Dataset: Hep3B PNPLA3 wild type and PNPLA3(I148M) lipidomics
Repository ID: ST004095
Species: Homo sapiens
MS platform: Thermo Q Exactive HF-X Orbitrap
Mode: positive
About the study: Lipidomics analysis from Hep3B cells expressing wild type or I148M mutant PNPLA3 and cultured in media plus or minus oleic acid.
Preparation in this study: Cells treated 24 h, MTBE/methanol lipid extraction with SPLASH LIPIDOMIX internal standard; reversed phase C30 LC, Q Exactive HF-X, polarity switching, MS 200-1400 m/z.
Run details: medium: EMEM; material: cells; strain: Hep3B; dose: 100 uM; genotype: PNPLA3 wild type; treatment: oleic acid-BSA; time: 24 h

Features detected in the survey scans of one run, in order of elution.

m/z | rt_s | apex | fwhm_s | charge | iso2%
847.689 | 829 | 1.4e6 | 10 | 1 | -
795.608 | 830 | 2.9e6 | 18 | - | -
718.645 | 830 | 1.2e6 | 68 | - | -
886.628 | 830 | 9.5e5 | 10 | 1 | -
890.637 | 831 | 1.4e6 | 10 | 1 | 19
683.656 | 831 | 8.5e5 | 37 | - | -
550.555 | 833 | 1.9e6 | 7 | 1 | -
970.718 | 833 | 9.3e5 | 8 | 1 | -
641.548 | 833 | 5.4e5 | 5 | - | -
794.605 | 834 | 6.1e6 | 19 | - | -
824.614 | 834 | 4.6e6 | 20 | 1 | -
1106.755 | 834 | 2.7e6 | 7 | 1 | 21
1181.038 | 834 | 1.9e6 | 6 | 1 | 33
702.651 | 834 | 1.4e6 | 70 | - | -
657.592 | 834 | 1.2e6 | 70 | - | -
604.506 | 834 | 1.0e6 | 6 | 1 | -
704.630 | 834 | 7.1e5 | 29 | - | -
723.510 | 834 | 6.4e5 | 60 | - | -
214.415 | 834 | 6.3e5 | 6 | - | -
820.621 | 834 | 5.6e6 | 26 | 1 | 14
778.575 | 834 | 3.5e6 | 7 | 1 | -
610.585 | 834 | 1.9e6 | 5 | 1 | -
842.591 | 834 | 1.5e6 | 11 | 1 | -
438.378 | 834 | 7.4e5 | 54 | 1 | -
530.529 | 834 | 6.1e5 | 5 | 1 | -
1234.017 | 835 | 3.0e6 | 6 | 1 | 38
1207.054 | 835 | 1.9e6 | 5 | 1 | 23
313.273 | 835 | 1.8e6 | 6 | 1 | -
719.649 | 835 | 6.6e5 | 63 | - | -
686.627 | 836 | 4.3e6 | 72 | 1 | -
337.273 | 837 | 4.6e6 | 7 | 1 | -
601.518 | 837 | 3.6e6 | 6 | 1 | -
700.606 | 837 | 6.2e5 | 46 | - | -
1260.033 | 838 | 4.8e6 | 7 | 1 | 39
339.289 | 838 | 4.6e6 | 8 | 1 | -
826.630 | 838 | 2.9e6 | 26 | - | -
619.529 | 838 | 1.9e6 | 6 | 1 | -
663.566 | 838 | 9.9e5 | 6 | - | -
1052.691 | 839 | 8.2e5 | 8 | 1 | 38
708.609 | 840 | 7.5e5 | 36 | - | -
1237.814 | 840 | 6.0e5 | 7 | 1 | -
713.655 | 840 | 5.7e5 | 56 | - | -
683.608 | 841 | 2.0e6 | 67 | - | -
274.274 | 842 | 2.3e6 | 36 | - | -
313.321 | 842 | 8.1e5 | 54 | - | -
1011.905 | 843 | 1.0e6 | 20 | 1 | 37
271.151 | 843 | 7.5e5 | 17 | - | -
745.655 | 844 | 3.5e6 | 22 | 1 | 11
723.601 | 844 | 3.5e6 | 27 | 1 | 13
729.660 | 844 | 1.9e6 | 17 | 1 | -
722.596 | 844 | 1.6e6 | 22 | - | -
707.605 | 844 | 1.5e6 | 27 | - | -
1027.912 | 844 | 1.2e6 | 26 | 1 | -
1005.856 | 844 | 1.1e6 | 32 | - | -
352.245 | 844 | 6.4e5 | 28 | - | -
760.689 | 844 | 5.8e5 | 21 | - | -
725.687 | 844 | 5.7e5 | 26 | 1 | -
526.431 | 845 | 1.9e6 | 77 | - | -
699.603 | 845 | 1.4e6 | 64 | - | -
666.601 | 845 | 1.1e6 | 63 | - | -
818.566 | 845 | 2.5e6 | 7 | 1 | 15
641.597 | 845 | 1.3e6 | 7 | 1 | -
660.556 | 845 | 1.1e6 | 6 | 1 | -
658.624 | 845 | 1.1e6 | 7 | 1 | -
512.415 | 845 | 9.7e5 | 76 | - | -
644.493 | 845 | 8.7e5 | 83 | - | -
716.552 | 845 | 6.9e5 | 34 | - | -
452.394 | 845 | 6.6e5 | 63 | - | -
748.613 | 846 | 3.3e6 | 23 | - | -
703.625 | 846 | 3.0e6 | 60 | - | -
768.587 | 846 | 2.4e6 | 21 | - | -
707.498 | 846 | 1.7e6 | 12 | 1 | -
655.565 | 846 | 1.6e6 | 7 | 1 | -
665.511 | 846 | 1.2e6 | 6 | 1 | -
684.611 | 846 | 1.1e6 | 58 | - | -
742.572 | 846 | 9.1e5 | 19 | - | -
313.273 | 846 | 8.0e5 | 8 | - | -
717.613 | 846 | 5.5e5 | 52 | - | -
691.527 | 847 | 3.4e6 | 10 | 1 | 15
665.598 | 847 | 2.1e6 | 44 | - | -
640.563 | 847 | 9.0e5 | 6 | 1 | -
618.581 | 847 | 8.4e5 | 6 | 1 | -
369.351 | 847 | 8.0e5 | 12 | 1 | -
600.571 | 847 | 7.2e5 | 6 | 1 | -
841.641 | 847 | 7.1e5 | 13 | - | -
772.621 | 848 | 3.7e6 | 17 | 1 | -
496.420 | 848 | 1.0e6 | 70 | - | -
868.581 | 848 | 7.1e5 | 5 | 1 | -
214.418 | 848 | 6.4e5 | 8 | - | -
712.587 | 849 | 5.0e6 | 7 | 1 | 16
686.572 | 849 | 4.2e6 | 11 | 1 | 13
717.542 | 849 | 3.6e6 | 6 | 1 | 16
733.516 | 849 | 1.9e6 | 6 | 1 | 15
860.613 | 849 | 1.6e6 | 12 | 1 | -
666.658 | 849 | 1.1e6 | 43 | - | -
668.617 | 849 | 1.0e6 | 70 | - | -
633.581 | 849 | 9.2e5 | 6 | - | -
1566.146 | 849 | 7.0e5 | 6 | 1 | 64
695.561 | 849 | 6.8e5 | 6 | 1 | -
814.533 | 849 | 6.3e5 | 7 | 1 | -
669.544 | 849 | 5.4e5 | 8 | - | -
629.550 | 850 | 5.5e6 | 6 | 1 | -
792.550 | 850 | 4.5e6 | 8 | 1 | -
1540.131 | 850 | 1.5e6 | 5 | 1 | 43
910.633 | 850 | 1.0e6 | 8 | 1 | 45
866.200 | 850 | 7.7e5 | 7 | 1 | 94
888.646 | 851 | 4.4e6 | 11 | 1 | -
1353.861 | 851 | 3.7e6 | 6 | 1 | 36
1370.887 | 851 | 1.7e6 | 6 | 1 | 32
827.633 | 851 | 1.3e6 | 28 | - | -
1375.843 | 851 | 1.3e6 | 5 | 1 | -
769.590 | 851 | 1.2e6 | 26 | - | -
890.661 | 852 | 3.4e6 | 14 | 1 | 18
808.635 | 852 | 2.7e6 | 10 | 1 | -
1120.770 | 852 | 1.8e6 | 7 | 1 | 41
850.568 | 852 | 5.5e5 | 6 | - | -
1558.176 | 853 | 1.4e6 | 8 | 1 | -
571.460 | 853 | 7.6e5 | 46 | - | -
852.646 | 853 | 7.2e5 | 11 | 1 | -
468.389 | 853 | 7.0e5 | 49 | - | -
796.620 | 854 | 6.3e6 | 13 | 1 | 15
592.565 | 854 | 1.8e6 | 6 | 1 | -
614.547 | 854 | 1.1e6 | 6 | 1 | -
758.605 | 854 | 1.0e6 | 30 | - | -
1430.122 | 854 | 9.8e5 | 10 | - | -
872.614 | 854 | 7.9e5 | 7 | - | -
1026.676 | 854 | 7.0e5 | 6 | 1 | -
807.634 | 854 | 5.0e6 | 11 | - | -
574.555 | 854 | 1.9e6 | 6 | 1 | -
482.405 | 854 | 1.5e6 | 64 | - | -
384.325 | 854 | 6.1e5 | 34 | - | -
826.572 | 855 | 5.4e6 | 11 | 1 | 23
849.615 | 855 | 1.3e6 | 13 | - | -
1152.797 | 855 | 1.2e6 | 4 | 1 | -
688.520 | 855 | 8.7e5 | 68 | - | -
946.572 | 855 | 8.4e5 | 7 | - | -
788.528 | 856 | 4.0e6 | 6 | - | -
781.620 | 856 | 2.8e6 | 8 | 1 | -
822.636 | 856 | 2.4e6 | 15 | 1 | -
862.629 | 856 | 1.7e6 | 10 | 1 | -
878.585 | 856 | 1.5e6 | 6 | 1 | -
1598.206 | 856 | 9.7e5 | 9 | - | -
626.514 | 856 | 9.0e5 | 4 | - | -
610.540 | 857 | 2.7e6 | 7 | 1 | -
1398.148 | 857 | 2.4e6 | 6 | 1 | 41
788.775 | 857 | 1.1e6 | 10 | - | -
800.106 | 857 | 1.0e6 | 7 | - | -
1600.213 | 857 | 1.0e6 | 6 | - | -
788.479 | 857 | 7.9e5 | 7 | - | -
605.582 | 858 | 3.5e6 | 5 | 1 | -
820.584 | 858 | 3.2e6 | 7 | 1 | -
299.258 | 858 | 1.3e6 | 7 | - | -
346.333 | 858 | 1.2e6 | 6 | - | -
1455.134 | 858 | 1.0e6 | 4 | - | -
667.527 | 858 | 9.8e5 | 8 | - | -
872.566 | 858 | 7.3e5 | 9 | - | -
1584.189 | 858 | 6.9e5 | 10 | - | -
662.571 | 859 | 4.9e6 | 7 | 1 | -
570.546 | 859 | 1.3e6 | 6 | - | -
800.555 | 859 | 1.2e6 | 10 | - | -
1425.163 | 859 | 9.3e5 | 4 | - | -
1610.205 | 859 | 8.8e5 | 4 | 1 | -
811.100 | 859 | 7.6e5 | 11 | - | -
789.685 | 860 | 3.8e6 | 19 | - | -
852.587 | 860 | 2.5e6 | 12 | 1 | 31
762.680 | 860 | 1.9e6 | 8 | - | -
789.728 | 860 | 1.2e6 | 11 | - | -
756.634 | 860 | 8.0e5 | 5 | - | -
1576.224 | 862 | 6.3e6 | 22 | - | -
789.654 | 862 | 4.9e6 | 11 | 1 | -
815.671 | 862 | 3.9e6 | 8 | 1 | -
1550.207 | 862 | 2.7e6 | 13 | 1 | 54
579.534 | 862 | 1.6e6 | 8 | 1 | -
1548.186 | 862 | 9.9e5 | 11 | - | -
815.056 | 862 | 8.4e5 | 6 | - | -
788.700 | 862 | 6.6e6 | 27 | 1 | -
1602.240 | 862 | 6.4e6 | 15 | 1 | 60
833.650 | 862 | 4.5e6 | 34 | 1 | 19
214.415 | 862 | 2.2e6 | 14 | - | -
811.705 | 862 | 1.7e6 | 6 | - | -
1391.103 | 862 | 7.3e5 | 7 | 1 | -
200.364 | 862 | 7.2e5 | 15 | - | -
1586.209 | 863 | 4.2e6 | 7 | 1 | 77
1544.162 | 863 | 2.4e6 | 6 | 1 | -
788.725 | 863 | 2.3e6 | 11 | - | -
1577.228 | 864 | 6.6e6 | 20 | 1 | 23
794.566 | 864 | 4.4e6 | 9 | 1 | -
782.179 | 864 | 4.2e6 | 15 | - | -
795.130 | 864 | 4.1e6 | 16 | - | -
821.468 | 864 | 3.3e6 | 11 | - | -
807.875 | 864 | 3.2e6 | 11 | - | -
1628.256 | 864 | 3.0e6 | 10 | 1 | 55
796.146 | 864 | 2.1e6 | 15 | - | -
783.170 | 864 | 2.1e6 | 15 | - | -
808.866 | 864 | 1.7e6 | 11 | - | -
822.486 | 864 | 1.6e6 | 11 | - | -
203.654 | 864 | 1.4e6 | 17 | - | -
756.480 | 864 | 1.1e6 | 15 | - | -
768.793 | 864 | 1.1e6 | 10 | - | -
766.344 | 864 | 9.5e5 | 6 | - | -
778.899 | 864 | 8.5e5 | 4 | - | -
203.905 | 864 | 7.5e5 | 11 | - | -
1582.175 | 865 | 1.2e6 | 18 | 1 | -
302.791 | 865 | 9.3e5 | 19 | - | -
1518.145 | 866 | 4.8e6 | 7 | 1 | 51
1509.162 | 866 | 2.1e6 | 12 | 1 | -
808.665 | 866 | 2.0e6 | 8 | - | -
624.555 | 866 | 1.3e6 | 8 | - | -
203.910 | 866 | 7.2e5 | 9 | - | -
804.949 | 866 | 6.4e5 | 7 | - | -
818.590 | 867 | 4.3e6 | 28 | 1 | -
789.021 | 867 | 1.3e6 | 11 | - | -
203.659 | 867 | 9.4e5 | 21 | - | -
741.631 | 867 | 7.8e5 | 8 | - | -
789.753 | 868 | 7.6e5 | 6 | - | -
752.569 | 869 | 2.1e6 | 9 | 1 | -
1508.161 | 869 | 2.0e6 | 9 | - | -
789.550 | 869 | 1.9e6 | 12 | - | -
740.640 | 869 | 1.9e6 | 8 | - | -
1568.162 | 869 | 1.6e6 | 6 | 1 | -
1556.159 | 869 | 1.2e6 | 12 | - | -
788.195 | 869 | 1.2e6 | 12 | - | -
778.576 | 869 | 8.5e5 | 8 | - | -
706.537 | 869 | 7.7e5 | 5 | - | -
788.529 | 870 | 4.8e6 | 12 | 1 | -
788.750 | 870 | 1.6e6 | 26 | - | -
1515.112 | 870 | 8.6e5 | 7 | - | -
1337.866 | 871 | 7.3e6 | 7 | 1 | 39
844.606 | 871 | 6.2e6 | 23 | 1 | 21
1354.892 | 871 | 4.5e6 | 7 | 1 | 38
703.573 | 871 | 7.3e5 | 20 | - | -
790.705 | 871 | 7.0e5 | 10 | - | -
1359.847 | 872 | 2.6e6 | 8 | 1 | 43
1610.208 | 872 | 1.3e6 | 12 | 1 | 65
659.597 | 872 | 1.1e6 | 12 | 1 | -
681.581 | 872 | 1.1e6 | 6 | - | -
772.619 | 872 | 9.2e5 | 10 | - | -
759.676 | 872 | 7.6e5 | 11 | - | -
785.588 | 873 | 4.5e6 | 14 | - | -
788.457 | 873 | 1.2e6 | 12 | - | -
1172.764 | 874 | 1.2e6 | 5 | 1 | -
891.665 | 874 | 7.6e5 | 18 | - | -
763.562 | 874 | 7.1e5 | 3 | - | -
788.480 | 875 | 1.0e6 | 5 | - | -
788.774 | 875 | 1.0e6 | 6 | - | -
788.215 | 875 | 9.7e5 | 20 | - | -
646.612 | 875 | 5.4e5 | 17 | - | -
832.654 | 876 | 2.7e6 | 17 | - | -
809.587 | 876 | 1.2e6 | 31 | - | -
1598.204 | 876 | 9.9e5 | 12 | 1 | -
811.099 | 876 | 9.6e5 | 14 | - | -
853.588 | 876 | 8.8e5 | 11 | - | -
788.725 | 877 | 1.9e6 | 7 | - | -
827.633 | 877 | 9.1e5 | 12 | - | -
815.723 | 877 | 8.6e5 | 9 | - | -
824.107 | 877 | 8.5e5 | 13 | - | -
872.566 | 877 | 8.5e5 | 14 | - | -
820.591 | 877 | 8.0e5 | 21 | - | -
788.653 | 878 | 7.8e6 | 6 | 1 | 14
848.615 | 878 | 4.9e6 | 9 | 1 | 21
814.671 | 878 | 4.4e6 | 6 | - | -
878.585 | 878 | 1.3e6 | 17 | 1 | -
800.107 | 878 | 1.2e6 | 14 | - | -
815.702 | 878 | 1.1e6 | 6 | - | -
946.571 | 878 | 8.5e5 | 17 | - | -
811.706 | 878 | 6.7e5 | 3 | - | -
762.640 | 878 | 6.2e5 | 6 | - | -
786.694 | 878 | 5.9e5 | 8 | - | -
644.597 | 878 | 5.5e5 | 7 | - | -
565.566 | 878 | 5.9e6 | 18 | 1 | -
794.622 | 878 | 7.7e5 | 13 | - | -
904.601 | 878 | 7.1e5 | 14 | - | -
587.548 | 879 | 1.1e6 | 14 | - | -
789.017 | 879 | 7.7e5 | 10 | - | -
1587.209 | 879 | 5.4e5 | 13 | - | -
808.583 | 880 | 2.0e6 | 35 | - | -
782.652 | 880 | 1.3e6 | 5 | 1 | -
766.573 | 880 | 7.2e5 | 7 | - | -
834.601 | 880 | 6.6e5 | 13 | - | -
886.628 | 880 | 6.0e5 | 12 | - | -
1585.192 | 880 | 5.5e5 | 5 | - | -
858.668 | 881 | 1.1e6 | 36 | 1 | -
706.537 | 881 | 9.8e5 | 33 | - | -
655.564 | 881 | 7.4e5 | 7 | 1 | -
828.574 | 881 | 7.2e5 | 18 | - | -
662.571 | 882 | 2.6e6 | 11 | 1 | -
890.662 | 882 | 1.4e6 | 20 | - | -
214.411 | 882 | 1.3e6 | 6 | - | -
783.572 | 882 | 1.2e6 | 29 | - | -
584.473 | 882 | 1.2e6 | 306 | - | -
1120.770 | 882 | 7.3e5 | 7 | - | -
894.620 | 882 | 5.8e5 | 8 | - | -
807.634 | 883 | 3.6e6 | 14 | 1 | -
1311.851 | 884 | 4.8e6 | 7 | 1 | 30
1333.832 | 884 | 2.0e6 | 7 | 1 | 30
671.561 | 884 | 1.4e6 | 7 | 1 | -
668.530 | 884 | 7.4e5 | 10 | - | -
795.570 | 884 | 5.6e5 | 13 | - | -
688.587 | 885 | 8.2e6 | 6 | 1 | 13
693.543 | 885 | 3.9e6 | 7 | 1 | -
1328.877 | 885 | 2.3e6 | 6 | 1 | 36
712.587 | 885 | 2.2e6 | 7 | 1 | -
1481.148 | 885 | 1.1e6 | 6 | 1 | 71
790.557 | 885 | 9.3e5 | 32 | - | -
863.633 | 885 | 6.9e5 | 16 | - | -
1455.135 | 885 | 5.6e5 | 11 | 1 | -
709.517 | 885 | 1.7e6 | 7 | 1 | -
339.289 | 885 | 1.0e6 | 8 | - | -
717.542 | 885 | 9.7e5 | 6 | - | -
718.539 | 885 | 7.4e5 | 16 | - | -
839.634 | 886 | 2.5e6 | 21 | - | -
683.500 | 886 | 7.2e5 | 12 | 1 | -
970.719 | 886 | 5.7e5 | 7 | - | -
988.729 | 887 | 2.7e6 | 10 | 1 | -
667.527 | 887 | 1.7e6 | 10 | - | -
862.629 | 887 | 1.2e6 | 24 | - | -
1124.765 | 887 | 7.5e5 | 7 | 1 | -
669.545 | 890 | 6.3e5 | 6 | 1 | -
686.572 | 891 | 6.3e6 | 6 | 1 | -
691.527 | 891 | 4.2e6 | 6 | 1 | -
707.500 | 891 | 2.2e6 | 7 | 1 | -
1027.913 | 891 | 9.9e5 | 23 | - | -
341.305 | 892 | 9.7e5 | 7 | - | -
480.514 | 892 | 6.2e5 | 8 | - | -
629.504 | 892 | 5.6e5 | 20 | - | -
780.590 | 893 | 7.0e5 | 7 | 1 | -
759.673 | 893 | 5.9e5 | 18 | - | -
776.615 | 894 | 3.4e6 | 25 | - | -
707.605 | 894 | 1.6e6 | 29 | 1 | -
1175.812 | 894 | 1.0e6 | 6 | 1 | -
734.605 | 894 | 8.6e5 | 26 | - | -
860.615 | 894 | 6.5e5 | 10 | 1 | -
659.512 | 894 | 6.0e5 | 28 | - | -
745.656 | 895 | 3.8e6 | 24 | - | -
1028.916 | 895 | 7.7e5 | 26 | 1 | -
725.687 | 895 | 6.7e5 | 22 | - | -
1151.814 | 895 | 5.5e6 | 7 | 1 | 27
729.661 | 895 | 1.8e6 | 24 | - | -
632.597 | 895 | 7.1e5 | 6 | - | -
760.619 | 895 | 5.8e5 | 15 | - | -
1156.769 | 896 | 4.1e6 | 8 | 1 | 26
831.694 | 896 | 1.7e6 | 15 | 1 | -
777.619 | 896 | 1.5e6 | 20 | 1 | -
630.618 | 896 | 1.5e6 | 7 | 1 | -
1116.776 | 896 | 1.2e6 | 6 | 1 | 27
1005.855 | 896 | 1.1e6 | 26 | 1 | 31
654.579 | 896 | 7.1e5 | 6 | - | -
688.587 | 897 | 5.2e6 | 6 | 1 | 14
693.543 | 897 | 4.0e6 | 6 | 1 | 15
723.601 | 897 | 3.7e6 | 26 | 1 | 12
709.517 | 897 | 1.5e6 | 6 | 1 | 18
671.561 | 897 | 1.0e6 | 6 | 1 | -
271.151 | 897 | 6.9e5 | 21 | - | -
746.656 | 899 | 1.7e6 | 24 | 1 | -
730.661 | 899 | 8.8e5 | 20 | - | -
796.664 | 900 | 9.6e5 | 6 | 1 | -
735.532 | 901 | 4.5e6 | 6 | 1 | 17
697.576 | 901 | 2.2e6 | 7 | 1 | -
741.613 | 901 | 1.5e6 | 5 | 1 | -
415.320 | 901 | 8.9e5 | 8 | 1 | -
762.655 | 901 | 8.3e5 | 17 | - | -
794.567 | 902 | 1.7e6 | 7 | 1 | -
828.691 | 902 | 7.8e5 | 7 | - | -
821.650 | 903 | 2.4e6 | 10 | - | -
631.566 | 903 | 1.6e6 | 8 | 1 | -
1314.079 | 903 | 9.6e5 | 5 | 1 | 41
800.617 | 903 | 6.0e5 | 6 | - | -
822.637 | 904 | 2.1e6 | 19 | 1 | 17
761.649 | 904 | 1.9e6 | 18 | - | -
830.682 | 904 | 9.2e5 | 15 | - | -
764.640 | 904 | 8.4e5 | 12 | 1 | -
285.242 | 904 | 5.7e5 | 8 | - | -
1354.893 | 905 | 9.3e5 | 7 | 1 | 54
1337.867 | 905 | 1.5e6 | 7 | 1 | 47
227.070 | 905 | 1.4e6 | 225 | - | -
607.469 | 905 | 9.2e5 | 5 | 1 | -
876.802 | 905 | 8.3e5 | 5 | - | -
902.816 | 905 | 6.3e5 | 8 | 1 | -
1186.018 | 906 | 4.8e6 | 5 | 1 | 38
591.495 | 906 | 4.1e6 | 5 | 1 | 9
829.680 | 906 | 1.6e6 | 10 | - | -
1228.008 | 906 | 1.4e6 | 7 | 1 | 48
848.613 | 906 | 8.7e5 | 8 | 1 | -
586.540 | 907 | 5.3e6 | 5 | 1 | -
551.503 | 907 | 3.0e6 | 6 | 1 | -
1181.062 | 907 | 2.6e6 | 5 | 1 | 32
1281.840 | 907 | 2.3e6 | 5 | 1 | 34
1150.783 | 907 | 2.0e6 | 6 | 1 | 36
825.618 | 907 | 2.0e6 | 7 | - | -
650.572 | 907 | 6.5e5 | 5 | - | -
527.434 | 907 | 6.1e5 | 28 | - | -
1149.797 | 907 | 5.9e5 | 4 | - | -
595.529 | 908 | 4.3e6 | 7 | 1 | -
679.481 | 908 | 1.7e6 | 6 | - | -
688.587 | 909 | 4.5e6 | 6 | 1 | 13
1125.798 | 909 | 3.7e6 | 6 | 1 | 24
1130.753 | 909 | 1.8e6 | 7 | 1 | -
1090.760 | 909 | 1.2e6 | 6 | 1 | -
512.415 | 909 | 1.1e6 | 301 | - | -
1160.803 | 909 | 5.4e5 | 5 | - | -
